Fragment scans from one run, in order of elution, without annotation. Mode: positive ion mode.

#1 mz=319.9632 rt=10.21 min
107.0837 = 27
194.1781 = 27
222.0531 = 28
249.1154 = 24
250.1468 = 58
250.9906 = 29
252.0530 = 37
265.3030 = 40
268.1159 = 22
271.0530 = 27
275.0219 = 21
282.3255 = 68
286.1644 = 24
288.1731 = 60
300.2037 = 100
301.3041 = 40
302.0529 = 26
303.1780 = 16

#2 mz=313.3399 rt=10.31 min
159.0719 = 14
171.1224 = 19
197.1198 = 14
211.0866 = 28
213.1390 = 18
225.1523 = 21
227.1517 = 57
228.1605 = 46
229.1404 = 14
239.1161 = 13
243.0531 = 15
253.1908 = 24
257.1030 = 25
267.1813 = 100
268.1753 = 17
277.1262 = 17
295.1153 = 54
296.2612 = 17

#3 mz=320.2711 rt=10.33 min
109.1154 = 13
123.0533 = 9
130.0505 = 43
132.9908 = 11
139.1470 = 18
151.0184 = 16
194.0507 = 100
234.9284 = 21
270.8345 = 16
271.0900 = 17
273.1155 = 25
275.0219 = 18
282.3030 = 19
297.8346 = 49
300.0647 = 73
301.0194 = 39
302.0839 = 22
303.1466 = 21

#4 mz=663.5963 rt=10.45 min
375.2603 = 4
419.2098 = 13
420.1192 = 4
437.2674 = 2
463.1960 = 100
464.2309 = 22
465.1628 = 4
516.2339 = 3
534.2905 = 8
543.3574 = 5
575.2969 = 7
576.5669 = 2
590.3030 = 3
607.3747 = 3
644.2554 = 4
647.2393 = 3

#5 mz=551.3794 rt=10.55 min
236.9869 = 2
318.1730 = 2
343.1800 = 3
344.2175 = 5
393.1137 = 15
394.1224 = 15
395.1556 = 12
396.0410 = 2
425.1694 = 5
426.1143 = 18
427.0365 = 3
504.2803 = 2
515.1200 = 21
516.1005 = 5
532.0931 = 23
533.0906 = 100
534.0422 = 28
535.0383 = 3

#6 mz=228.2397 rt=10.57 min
100.8967 = 6
109.0840 = 15
116.1264 = 20
117.0211 = 13
121.1049 = 2
134.9908 = 14
136.0173 = 2
138.8304 = 3
144.1745 = 20
158.1304 = 16
171.1106 = 100
172.1082 = 21
180.9908 = 18
181.2207 = 6
184.0007 = 17
191.1740 = 3

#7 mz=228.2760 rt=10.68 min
116.0615 = 15
121.0523 = 3
123.9893 = 2
144.0078 = 5
145.0468 = 3
157.0924 = 17
158.1154 = 3
165.0705 = 11
170.0709 = 9
171.0906 = 100
171.9939 = 28
185.0015 = 3
186.1158 = 4
191.0842 = 9
198.9280 = 4
209.0835 = 3
211.0840 = 5
213.0441 = 9

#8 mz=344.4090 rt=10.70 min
102.0695 = 22
120.0977 = 67
185.1350 = 16
186.2029 = 100
187.2218 = 32
201.1477 = 16
202.2035 = 10
227.1560 = 20
267.2332 = 53
271.0699 = 12
282.1810 = 18
295.1104 = 29
300.2449 = 59
313.1665 = 16
325.2244 = 19
326.2978 = 24
327.1625 = 57
342.2424 = 12

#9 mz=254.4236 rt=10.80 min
109.1489 = 11
111.1143 = 5
114.1241 = 4
121.1387 = 9
123.1553 = 11
125.1139 = 5
128.1575 = 5
135.1318 = 17
137.1745 = 9
139.1522 = 4
149.1493 = 22
153.1538 = 4
163.1718 = 20
177.1582 = 5
219.1783 = 100
220.1634 = 6
237.1901 = 77
238.1075 = 4

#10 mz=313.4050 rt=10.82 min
173.1200 = 13
185.1295 = 8
197.1240 = 10
199.1606 = 7
211.1483 = 15
213.1557 = 11
225.1350 = 15
227.1601 = 39
228.1630 = 24
229.1060 = 7
231.0913 = 10
253.1420 = 19
257.1031 = 18
267.1741 = 100
268.1822 = 16
277.2122 = 12
295.1316 = 45
296.2916 = 17

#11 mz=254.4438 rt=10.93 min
107.1088 = 4
109.1257 = 10
111.0904 = 6
114.1168 = 4
121.1450 = 8
123.1313 = 13
125.1196 = 5
135.1161 = 18
137.1395 = 9
139.1150 = 6
149.1402 = 27
156.1179 = 4
163.1202 = 16
167.1260 = 4
177.1397 = 5
219.1574 = 100
220.1832 = 4
237.2137 = 75

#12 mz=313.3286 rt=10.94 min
159.0873 = 10
171.1072 = 11
187.1327 = 12
197.0904 = 11
211.1405 = 18
213.1217 = 14
225.1184 = 12
227.1430 = 46
228.1723 = 26
229.1425 = 12
251.1311 = 10
253.1176 = 27
257.1201 = 17
267.1332 = 100
268.1922 = 13
277.1470 = 14
295.1501 = 47
296.2714 = 28

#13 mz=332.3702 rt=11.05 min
225.0907 = 3
227.1556 = 7
228.1313 = 4
240.2224 = 98
241.2410 = 20
245.1127 = 3
254.1259 = 2
257.2260 = 2
267.1873 = 17
268.1426 = 4
277.1750 = 5
285.2264 = 4
295.1323 = 12
296.1294 = 5
312.2375 = 4
313.1900 = 100
314.1900 = 27
315.1437 = 3

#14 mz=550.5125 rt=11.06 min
167.0063 = 3
236.0864 = 100
237.0670 = 11
238.0089 = 10
270.0218 = 2
272.1296 = 3
294.0963 = 9
295.1192 = 6
317.1781 = 3
448.5482 = 7
465.2326 = 24
466.2292 = 20
504.2606 = 5
513.0701 = 3
531.0436 = 12
532.3282 = 4
533.2625 = 8
534.1616 = 3

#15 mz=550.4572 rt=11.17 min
236.0676 = 39
236.9994 = 6
238.1012 = 7
294.2718 = 6
295.0788 = 4
324.3558 = 4
353.1670 = 9
393.0802 = 7
438.0952 = 7
439.1725 = 5
465.2374 = 100
466.2518 = 27
503.2106 = 5
531.0824 = 12
532.2457 = 4
533.1079 = 27
533.9413 = 6
534.2074 = 6

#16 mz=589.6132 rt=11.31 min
285.9742 = 27
321.8994 = 40
381.2523 = 28
383.2045 = 26
389.1179 = 100
389.2749 = 31
390.2010 = 58
393.2091 = 37
407.1769 = 31
409.2776 = 38
477.1382 = 31
531.1655 = 46
570.3260 = 55
571.0029 = 43
571.3094 = 75
572.0849 = 27
572.3556 = 43
581.1184 = 27

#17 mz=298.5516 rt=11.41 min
123.1624 = 59
125.0117 = 3
146.1042 = 2
218.2098 = 39
227.1459 = 15
239.1132 = 9
255.1782 = 100
279.3010 = 11
280.0536 = 63

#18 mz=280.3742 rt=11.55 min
109.1268 = 21
123.1419 = 31
133.0416 = 13
135.1013 = 15
137.1125 = 15
147.1427 = 11
149.1188 = 19
151.0654 = 9
161.0813 = 15
165.0886 = 18
179.1684 = 22
205.1447 = 7
224.2027 = 7
243.1298 = 15
245.2026 = 100
246.1430 = 11
261.2188 = 26
263.1412 = 68

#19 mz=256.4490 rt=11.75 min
100.0770 = 5
102.1300 = 100
107.0920 = 6
111.0304 = 4
114.0928 = 2
116.1430 = 37
121.0779 = 4
130.0944 = 18
135.0531 = 7
144.0560 = 11
149.1060 = 6
158.1696 = 10
172.1463 = 13
186.1698 = 13
200.1957 = 16
214.1461 = 6
219.1747 = 2

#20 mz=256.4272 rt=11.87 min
100.0392 = 12
102.8995 = 14
107.1427 = 22
111.1412 = 23
114.0566 = 13
116.0627 = 100
121.1376 = 28
123.1409 = 20
130.0837 = 48
131.1437 = 16
135.0403 = 42
147.1142 = 24
158.1951 = 43
172.1544 = 32
186.0875 = 43
200.2206 = 62
214.2115 = 31
219.1897 = 52

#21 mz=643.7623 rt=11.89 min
227.1208 = 9
313.1958 = 9
318.1609 = 8
561.2865 = 5
562.4026 = 5
563.3475 = 6
569.2701 = 5
579.3078 = 7
580.3818 = 6
589.3600 = 12
590.3088 = 7
597.3135 = 5
599.3230 = 10
607.3424 = 26
608.2676 = 8
625.3146 = 100
626.3002 = 37
627.2335 = 8

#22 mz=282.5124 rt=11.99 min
111.1306 = 9
114.1293 = 4
121.1404 = 11
125.1295 = 6
128.1288 = 3
135.1292 = 17
149.1376 = 16
151.1293 = 8
156.1096 = 3
163.1587 = 16
165.1544 = 5
177.1495 = 13
191.1314 = 10
198.1290 = 4
247.2011 = 100
248.2450 = 19
265.2049 = 84
266.2201 = 13

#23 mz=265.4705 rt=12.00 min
109.1276 = 18
111.0559 = 27
121.0198 = 5
123.0222 = 5
125.0928 = 10
135.1345 = 27
138.9860 = 4
149.0949 = 18
152.0838 = 6
153.0777 = 7
163.1659 = 21
169.1157 = 4
177.1675 = 3
191.1412 = 20
195.1467 = 8
205.1036 = 6
247.1866 = 100
248.2357 = 12

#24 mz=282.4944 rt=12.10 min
109.1159 = 8
111.0756 = 10
121.1067 = 6
125.1113 = 6
135.1073 = 18
137.0696 = 8
149.1312 = 29
151.1622 = 8
163.1387 = 14
170.1574 = 6
177.1411 = 14
191.1677 = 15
198.1606 = 5
205.1095 = 5
247.1858 = 100
248.1944 = 19
265.2269 = 78
266.2126 = 14

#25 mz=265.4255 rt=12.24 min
109.1122 = 20
121.0636 = 6
123.1254 = 9
135.1225 = 21
137.1378 = 10
139.1061 = 5
149.0724 = 11
151.0274 = 8
161.0698 = 7
163.1697 = 12
164.1255 = 4
165.1380 = 10
189.0699 = 4
191.1357 = 8
223.0220 = 5
245.1989 = 32
246.2219 = 12
247.2028 = 100

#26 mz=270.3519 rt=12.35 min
102.1180 = 100
111.0994 = 9
116.1427 = 24
121.1369 = 10
130.1111 = 22
135.1169 = 10
144.0999 = 11
149.1075 = 10
163.0720 = 8
172.2236 = 9
186.0235 = 9
186.2301 = 9
199.1173 = 10
200.0869 = 20
214.1330 = 20
228.1490 = 8
242.2897 = 9
251.1411 = 24

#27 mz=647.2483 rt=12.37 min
220.0678 = 27
248.0983 = 8
266.0920 = 13
280.1165 = 8
318.2132 = 100
319.2135 = 24
320.2377 = 19
321.2028 = 7
334.2094 = 36
335.2708 = 10
348.1909 = 20
350.1751 = 55
351.1763 = 17
477.2237 = 11
487.2898 = 9
627.3152 = 9
628.2239 = 7
629.3301 = 10

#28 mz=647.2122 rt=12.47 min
220.0996 = 36
266.0890 = 17
318.2448 = 100
319.2137 = 19
320.2310 = 17
332.2501 = 10
334.2019 = 38
335.1935 = 13
336.2480 = 9
348.1990 = 11
350.1973 = 78
351.1916 = 11
488.3990 = 10
489.3655 = 9
503.3907 = 12
627.2094 = 10
628.5018 = 10
629.4800 = 11

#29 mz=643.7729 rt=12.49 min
220.1365 = 10
247.0579 = 29
248.0528 = 12
264.0255 = 10
306.0891 = 12
312.1476 = 10
318.2002 = 36
320.1721 = 11
346.1844 = 12
389.2088 = 31
475.3569 = 10
543.3441 = 18
599.2629 = 26
600.2476 = 13
607.4409 = 9
625.2330 = 100
626.3034 = 36
627.2090 = 12

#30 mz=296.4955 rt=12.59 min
107.1428 = 7
109.0939 = 9
111.1215 = 7
121.1269 = 11
125.0857 = 7
135.1145 = 13
137.1282 = 6
149.0988 = 20
151.1610 = 6
163.1700 = 11
177.1828 = 10
191.1479 = 6
205.1501 = 6
240.1778 = 7
261.2314 = 100
262.2543 = 13
279.2209 = 92
280.1764 = 14

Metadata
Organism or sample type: Fungi
Instrument: amaZon X
Preparation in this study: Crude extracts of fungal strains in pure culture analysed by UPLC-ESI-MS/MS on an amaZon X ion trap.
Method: UPLC-ESI-MS/MS, amaZon X
Material: crude extract of pure fungal culture
Setting: root endosphere isolate
Project: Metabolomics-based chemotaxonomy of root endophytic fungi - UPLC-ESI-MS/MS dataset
